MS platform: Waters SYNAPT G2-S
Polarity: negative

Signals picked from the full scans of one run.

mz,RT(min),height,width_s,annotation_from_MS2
179.056,0.76,1.8e5,17,
232.883,0.76,3.7e3,29,
101.025,0.76,2.1e3,17,
191.020,0.85,6.7e5,20,
111.009,0.85,3.6e5,20,
173.009,0.85,4.2e4,25,
129.020,0.85,3.2e4,17,
147.030,0.85,5.3e3,24,
243.062,0.85,4.2e3,17,
133.051,0.85,4.2e3,20,
203.997,0.85,3.1e3,17,
351.057,0.85,2.2e3,13,
165.042,0.90,5.5e4,20,
286.970,0.90,1.6e4,17,
336.859,0.90,8.5e3,17,
194.927,0.90,3.2e3,17,
125.024,0.90,2.9e3,17,
352.832,0.90,2.1e3,17,
310.969,0.98,2.0e4,15,
430.918,0.98,4.9e3,12,
348.924,0.98,4.0e3,16,
452.899,0.98,2.9e3,16,
405.027,1.04,3.4e4,16,
227.997,1.04,1.7e4,20,
332.951,1.04,1.4e4,20,
427.009,1.04,1.1e4,16,
420.999,1.04,3.7e3,20,
128.035,1.10,9.4e3,12,
249.007,1.10,3.8e3,15,
387.017,1.10,3.7e3,15,
280.989,1.10,1.9e3,20,
222.992,1.18,4.2e4,16,
218.996,1.18,1.4e4,16,
302.051,1.18,7.4e3,16,
240.051,1.18,7.3e3,13,
342.043,1.18,5.7e3,16,
285.061,1.18,5.1e3,16,
320.061,1.18,2.4e3,12,
263.022,1.24,1.2e4,16,
189.040,1.24,7.8e3,16,
214.017,1.24,6.9e3,16,
117.019,1.24,2.0e3,16,
418.108,1.24,1.9e3,20,
197.068,1.32,4.3e4,21,
192.981,1.32,2.6e4,16,
225.062,1.32,1.7e4,12,
328.044,1.32,5.6e3,16,
191.002,1.32,3.0e3,16,
211.047,1.32,2.6e3,23,
154.062,1.32,2.0e3,12,
183.052,1.32,1.9e3,21,
260.023,1.37,5.5e4,12,C9H10NO6S-
282.005,1.37,1.9e4,12,
188.986,1.37,1.0e4,13,
297.978,1.37,3.4e3,12,
180.066,1.37,2.9e3,16,
258.044,1.37,2.8e3,13,
324.071,1.45,7.7e3,12,
166.013,1.45,5.6e3,15,
289.056,1.45,2.8e3,20,
232.028,1.45,2.8e3,20,
161.045,1.45,2.5e3,20,
310.114,1.45,2.5e3,45,
204.981,1.51,1.4e4,16,
180.052,1.51,9.5e3,16,
138.056,1.51,4.8e3,16,
205.035,1.51,2.9e3,16,
365.134,1.57,5.0e3,25,
215.103,1.57,4.3e3,15,
181.036,1.65,5.0e5,13,C6H5N4O3-
138.031,1.65,2.5e4,13,
319.065,1.65,2.4e4,16,
341.046,1.65,2.5e3,16,
217.071,1.70,2.0e3,28,
165.041,1.78,3.6e5,17,C6H5N4O2-
197.067,1.78,2.9e4,20,
315.070,1.78,7.6e3,13,
122.036,1.78,5.8e3,17,
202.071,1.78,4.8e3,17,
147.066,1.78,3.5e3,17,
129.019,1.78,3.2e3,17,
286.037,1.78,3.0e3,37,
289.055,1.78,2.6e3,12,
227.996,1.84,4.1e4,17,C8H6NO5S-
230.012,1.84,2.1e4,20,
197.045,1.84,1.2e4,20,
246.007,1.84,1.0e4,17,
220.975,1.84,8.0e3,20,
301.055,1.84,4.8e3,48,
166.050,1.84,3.3e3,25,
205.034,1.84,3.1e3,24,
202.017,1.84,3.0e3,17,
274.002,1.92,4.8e5,12,4-Hydroxyhippuric acid sulfate; C9H9NO7S [M-H]-
232.976,1.92,4.8e4,15,C7H5O7S-
211.083,1.92,4.5e4,12,
153.019,1.92,1.4e4,15,
278.069,1.92,1.1e4,12,
260.022,1.92,1.1e4,15,
150.056,1.92,9.7e3,15,
148.040,1.92,4.4e3,15,
249.006,1.92,4.3e3,15,
127.040,1.92,4.3e3,15,
447.112,1.92,3.8e3,12,
371.082,1.92,3.2e3,20,
229.071,1.92,3.0e3,15,
161.045,1.92,2.4e3,29,
276.053,1.92,2.1e3,29,
244.028,1.92,1.9e3,20,
195.052,1.98,2.3e6,17,C7H7N4O3-
218.996,1.98,1.3e5,17,C7H7O6S-
168.030,1.98,1.2e5,20,
246.991,1.98,4.6e4,17,C8H7O7S-
125.024,1.98,4.5e4,12,
137.023,1.98,3.2e4,17,
233.012,1.98,2.7e4,20,
194.045,1.98,1.6e4,17,
167.034,1.98,1.3e4,20,
300.071,1.98,1.1e4,42,
208.064,1.98,1.1e4,20,
124.041,1.98,9.9e3,25,
377.143,1.98,8.0e3,12,
258.007,1.98,7.2e3,12,
139.040,1.98,7.0e3,20,
203.002,1.98,6.5e3,20,
272.022,1.98,5.2e3,12,
124.016,1.98,4.2e3,12,
329.085,1.98,3.1e3,17,
277.037,1.98,2.4e3,24,
355.064,1.98,2.2e3,34,
389.106,1.98,2.1e3,20,
204.981,2.04,3.5e5,12,
324.071,2.04,1.7e5,16,
230.996,2.04,3.3e4,20,
343.066,2.04,2.5e4,16,
340.070,2.04,1.9e4,16,
543.132,2.04,1.3e4,20,
415.122,2.04,1.1e4,16,
545.058,2.04,1.0e4,12,
227.103,2.04,1.0e4,16,
357.081,2.04,7.9e3,20,
267.096,2.04,6.0e3,24,
145.050,2.04,5.9e3,20,
401.107,2.04,5.8e3,12,
335.043,2.04,5.7e3,16,
284.124,2.04,5.5e3,20,
427.122,2.04,4.7e3,34,
145.062,2.04,4.4e3,20,
210.075,2.04,4.3e3,20,
189.077,2.04,3.5e3,34,
292.085,2.04,3.5e3,20,
291.016,2.04,2.9e3,20,
131.035,2.04,2.5e3,29,
164.034,2.04,2.5e3,25,
271.081,2.04,2.5e3,16,
187.061,2.04,2.4e3,20,
153.055,2.04,2.4e3,37,
396.093,2.04,2.3e3,24,
417.101,2.04,2.2e3,17,
391.121,2.04,2.1e3,24,
413.107,2.04,2.0e3,44,
366.082,2.04,2.0e3,20,
354.083,2.04,1.9e3,42,
162.023,2.04,1.9e3,62,
188.986,2.12,3.1e6,17,C6H5O5S-
109.029,2.12,4.3e5,13,
121.029,2.12,7.6e4,25,
305.032,2.12,3.0e4,17,
303.017,2.12,1.9e4,13,
223.060,2.12,1.4e4,17,
157.050,2.12,1.3e4,17,
111.009,2.12,7.3e3,17,
337.054,2.12,6.4e3,20,
217.017,2.12,5.9e3,17,
220.062,2.12,4.2e3,25,
108.021,2.12,4.0e3,20,
229.118,2.12,3.0e3,29,
395.026,2.12,2.9e3,32,
228.087,2.12,2.3e3,17,
261.006,2.18,1.2e6,17,
371.096,2.18,6.7e4,17,
181.050,2.18,6.3e4,17,
289.037,2.18,4.2e4,20,
273.006,2.18,2.1e4,17,
277.001,2.18,2.1e4,17,
247.027,2.18,1.4e4,17,
381.080,2.18,1.0e4,17,
211.060,2.18,7.8e3,20,
385.112,2.18,7.4e3,25,
465.102,2.18,7.4e3,17,
137.060,2.18,7.1e3,17,
368.097,2.18,6.3e3,13,
363.164,2.18,5.7e3,25,
317.032,2.18,4.2e3,17,
347.097,2.18,3.6e3,17,
401.143,2.18,3.4e3,37,
149.060,2.18,2.4e3,45,
311.021,2.18,2.2e3,20,
209.045,2.18,1.9e3,42,
341.086,2.26,1.4e5,22,
369.027,2.26,1.4e5,17,
359.133,2.26,2.2e4,20,
383.096,2.26,2.2e4,13,
175.024,2.26,1.6e4,78,
163.040,2.26,1.5e4,22,
258.991,2.26,1.4e4,32,
113.024,2.26,1.1e4,57,
151.040,2.26,8.7e3,32,
230.103,2.26,5.7e3,17,
160.040,2.26,5.6e3,44,
135.045,2.26,4.7e3,37,
403.159,2.26,4.7e3,37,
355.101,2.26,4.3e3,17,
289.001,2.26,3.5e3,24,
257.101,2.26,3.3e3,17,
173.082,2.26,3.2e3,24,
286.985,2.26,3.2e3,13,
405.173,2.26,2.8e3,29,
195.065,2.26,2.6e3,42,
467.116,2.26,2.0e3,25,
333.117,2.26,1.9e3,29,
203.001,2.32,2.5e5,17,C7H7O5S-
245.012,2.32,2.0e5,17,
218.996,2.32,1.6e5,13,
242.996,2.32,7.0e4,13,
275.022,2.32,3.9e4,17,
161.024,2.32,2.5e4,17,
159.066,2.32,2.1e4,29,
139.040,2.32,1.7e4,29,
123.045,2.32,1.6e4,17,
270.991,2.32,1.4e4,20,
361.148,2.32,9.9e3,24,
165.055,2.32,7.9e3,20,
525.122,2.32,7.0e3,29,
397.075,2.32,6.5e3,29,
399.126,2.32,5.9e3,20,
191.034,2.32,5.8e3,24,
259.118,2.32,5.7e3,29,
375.127,2.32,5.2e3,49,
479.118,2.32,2.8e3,25,
261.133,2.32,2.7e3,29,
409.152,2.32,2.4e3,29,
145.062,2.40,5.5e5,12,C5H9N2O3-
212.002,2.40,4.8e5,20,
383.042,2.40,2.6e5,16,C16H15O9S-
127.051,2.40,4.1e4,29,
397.112,2.40,1.4e4,20,
303.086,2.40,7.3e3,20,
251.012,2.40,5.6e3,20,
399.091,2.40,4.4e3,41,
417.139,2.40,4.1e3,20,
306.100,2.40,3.4e3,24,
287.022,2.46,2.5e6,17,
178.051,2.46,2.4e6,12,
134.061,2.46,4.8e5,12,
207.066,2.46,1.6e5,17,
415.031,2.46,3.0e4,17,
380.093,2.46,2.8e4,29,
401.179,2.46,1.8e4,17,
377.143,2.46,1.4e4,12,
327.070,2.46,1.3e4,29,
246.991,2.46,1.1e4,17,
222.079,2.46,9.7e3,25,
285.006,2.46,9.0e3,25,
322.092,2.46,8.0e3,20,
250.071,2.46,7.3e3,25,
132.045,2.46,6.9e3,17,
301.037,2.46,5.1e3,17,
335.075,2.46,3.6e3,17,
401.159,2.46,3.3e3,49,
285.132,2.46,3.3e3,29,
299.022,2.46,3.3e3,29,
161.060,2.46,2.8e3,17,
303.053,2.46,2.6e3,25,
441.138,2.46,1.9e3,29,
367.102,2.52,4.5e4,15,
241.118,2.52,4.3e4,15,
230.012,2.52,3.9e4,25,C8H8NO5S-
220.061,2.52,3.5e4,29,
331.047,2.52,1.6e4,15,
373.112,2.52,1.3e4,15,
335.133,2.52,8.4e3,15,
197.081,2.52,8.0e3,24,
191.056,2.52,7.3e3,15,
325.037,2.52,7.3e3,15,
395.095,2.52,5.9e3,20,
357.117,2.52,5.9e3,29,
261.042,2.52,4.5e3,15,
361.112,2.52,3.9e3,20,
173.045,2.52,3.8e3,24,
371.133,2.52,3.7e3,29,
301.001,2.52,3.3e3,24,
347.133,2.52,2.7e3,37,
425.107,2.52,2.6e3,45,
419.153,2.52,2.3e3,49,
407.095,2.52,2.0e3,41,
271.027,2.60,4.9e4,17,
257.011,2.60,1.7e4,17,
411.091,2.60,1.1e4,25,
181.050,2.60,1.1e4,17,
379.158,2.60,8.1e3,17,
194.045,2.60,6.3e3,17,
177.055,2.60,6.0e3,29,
341.032,2.60,4.3e3,17,
205.050,2.60,4.1e3,20,
171.066,2.60,3.8e3,17,
343.138,2.60,3.5e3,17,
368.079,2.60,2.4e3,28,
215.128,2.60,2.3e3,42,
191.070,2.60,2.3e3,13,
193.035,2.66,2.0e4,17,
179.034,2.66,8.1e3,17,
245.048,2.66,6.7e3,25,
215.091,2.66,5.9e3,17,
239.090,2.66,5.8e3,28,
439.122,2.66,5.8e3,17,
375.165,2.66,3.7e3,13,
393.174,2.66,3.1e3,12,
237.075,2.66,3.0e3,20,
171.102,2.66,2.3e3,20,
241.016,2.66,1.9e3,28,
431.095,2.66,1.9e3,40,
203.001,2.74,9.1e4,12,C7H7O5S-
208.061,2.74,3.7e4,21,
243.134,2.74,3.7e4,17,
345.153,2.74,2.5e4,13,
259.027,2.74,1.8e4,17,
123.045,2.74,1.1e4,21,
465.195,2.74,7.4e3,25,
379.101,2.74,5.7e3,17,
347.086,2.74,4.2e3,37,
254.995,2.74,3.8e3,17,
201.113,2.74,3.4e3,40,
369.117,2.74,3.2e3,41,
409.112,2.74,2.8e3,33,
281.100,2.74,2.4e3,37,
308.115,2.74,2.4e3,17,
329.032,2.74,2.3e3,45,
315.016,2.74,2.2e3,17,
179.070,2.74,2.2e3,29,
172.097,2.74,2.1e3,21,
401.084,2.74,2.1e3,24,
413.141,2.74,2.1e3,33,
245.012,2.80,2.0e4,17,C9H9O6S-
349.148,2.80,8.1e3,17,
353.085,2.80,5.5e3,17,
331.102,2.80,4.2e3,17,
421.169,2.80,3.3e3,20,
203.129,2.80,2.9e3,42,
415.158,2.80,2.4e3,52,
269.011,2.80,2.2e3,17,
307.138,2.80,2.0e3,28,
469.131,2.80,2.0e3,28,
187.008,2.88,5.3e6,15,
107.051,2.88,3.8e5,12,
350.087,2.94,7.0e4,15,
273.007,2.94,4.6e4,12,C10H9O7S-
173.082,2.94,3.8e4,17,
193.035,2.94,3.6e4,17,
193.050,2.94,9.4e3,12,
192.066,2.94,8.9e3,12,
250.070,2.94,3.9e3,20,
341.124,2.94,3.7e3,20,
363.129,2.94,3.4e3,20,
351.070,2.94,2.7e3,40,
495.222,3.00,1.5e5,25,
203.002,3.00,1.3e5,15,C7H7O5S-
194.046,3.00,5.4e4,24,
150.056,3.00,4.3e4,32,
123.045,3.00,1.8e4,15,
195.065,3.00,8.9e3,12,
243.123,3.00,2.3e3,32,
153.056,3.00,2.1e3,20,
283.027,3.08,2.9e4,13,
165.056,3.08,2.1e4,17,C9H9O3-
373.113,3.08,1.9e4,13,
395.095,3.08,8.3e3,17,
203.071,3.08,6.9e3,21,
427.195,3.08,6.6e3,20,
429.211,3.08,4.9e3,20,
275.022,3.08,3.2e3,35,
387.166,3.08,2.6e3,13,
183.066,3.08,2.6e3,25,
184.098,3.14,3.9e5,17,
255.135,3.14,1.2e5,13,
289.038,3.14,4.6e4,17,
145.062,3.14,3.3e4,20,
401.142,3.14,1.8e4,17,
185.082,3.14,6.5e3,20,
383.132,3.14,6.2e3,20,
299.022,3.14,6.2e3,17,
215.092,3.14,6.0e3,24,
385.113,3.14,6.0e3,24,
375.128,3.14,6.0e3,33,
237.075,3.14,4.7e3,17,
311.021,3.14,4.3e3,17,
171.103,3.14,4.0e3,20,
209.082,3.14,3.4e3,20,
447.223,3.14,2.8e3,17,
287.149,3.14,2.8e3,28,
315.054,3.14,1.9e3,37,
